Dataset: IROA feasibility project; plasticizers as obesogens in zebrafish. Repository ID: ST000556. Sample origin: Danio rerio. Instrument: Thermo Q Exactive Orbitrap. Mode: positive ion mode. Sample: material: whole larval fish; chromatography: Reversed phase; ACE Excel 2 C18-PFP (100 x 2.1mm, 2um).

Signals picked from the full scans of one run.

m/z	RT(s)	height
222.076	449	5.0e4
228.095	449	4.6e4
223.107	449	2.8e5
385.172	449	1.4e5
377.152	449	7.5e4
90.507	449	4.9e4
156.042	450	2.8e5
83.037	450	6.9e4
173.030	450	6.3e4
299.146	450	4.8e4
123.049	450	6.0e4
102.008	450	5.3e4
73.532	450	5.9e4
136.112	450	4.9e4
170.081	451	7.0e4
90.507	451	7.1e4
197.078	451	1.1e5
90.548	451	9.3e4
99.044	451	6.0e4
157.086	451	5.4e4
102.060	451	4.9e4
90.550	452	8.0e4
344.226	452	3.4e5
349.183	452	1.1e5
327.200	452	9.9e4
73.532	452	5.6e4
171.065	452	8.8e4
236.110	453	1.0e5
159.065	453	6.7e4
244.128	453	2.2e5
228.133	453	2.9e5
220.116	453	1.6e5
132.102	453	1.2e5
150.120	453	6.9e4
138.122	453	6.8e4
90.521	453	9.6e4
313.162	453	5.7e4
116.107	453	5.3e4
152.947	453	4.8e4
207.545	454	8.6e4
316.065	454	6.2e4
196.037	454	1.3e5
187.032	454	6.4e4
215.125	454	8.3e4
131.106	455	1.2e5
166.144	455	8.7e4
224.090	455	8.4e4
123.554	455	6.7e4
117.091	455	1.0e5
230.150	455	5.7e4
89.507	456	2.0e5
73.065	456	1.2e5
243.182	456	5.0e4
194.175	456	1.5e5
94.546	456	5.9e4
155.090	456	9.4e4
169.086	456	3.6e5
209.078	456	1.5e5
204.122	456	7.9e4
187.097	456	4.9e4
154.052	456	4.7e4
102.006	456	4.7e4
73.532	457	5.4e4
96.526	457	4.8e4
82.022	457	1.4e5
90.506	457	6.8e4
186.019	457	5.7e4
171.065	457	5.1e4
104.030	457	2.4e5
264.141	457	7.3e4
195.099	457	6.0e4
90.549	458	8.4e4
90.507	458	6.4e4
313.162	458	1.6e5
100.529	458	5.8e4
195.993	458	4.9e4
97.029	458	5.8e4
70.514	458	5.7e4
130.966	459	3.3e5
193.100	459	1.8e5
209.041	459	6.9e4
229.092	459	6.9e4
173.079	459	6.4e4
140.107	459	5.6e4
163.116	459	5.6e4
133.084	459	5.4e4
101.527	459	2.6e5
168.571	459	2.1e5
292.067	459	1.5e5
146.091	459	1.2e5
260.098	459	1.1e5
152.098	459	7.2e4
209.197	459	5.0e4
147.066	459	3.6e5
134.093	459	3.6e5
415.224	459	2.6e5
117.056	459	1.8e5
147.099	459	1.7e5
75.030	459	1.4e5
79.519	459	1.2e5
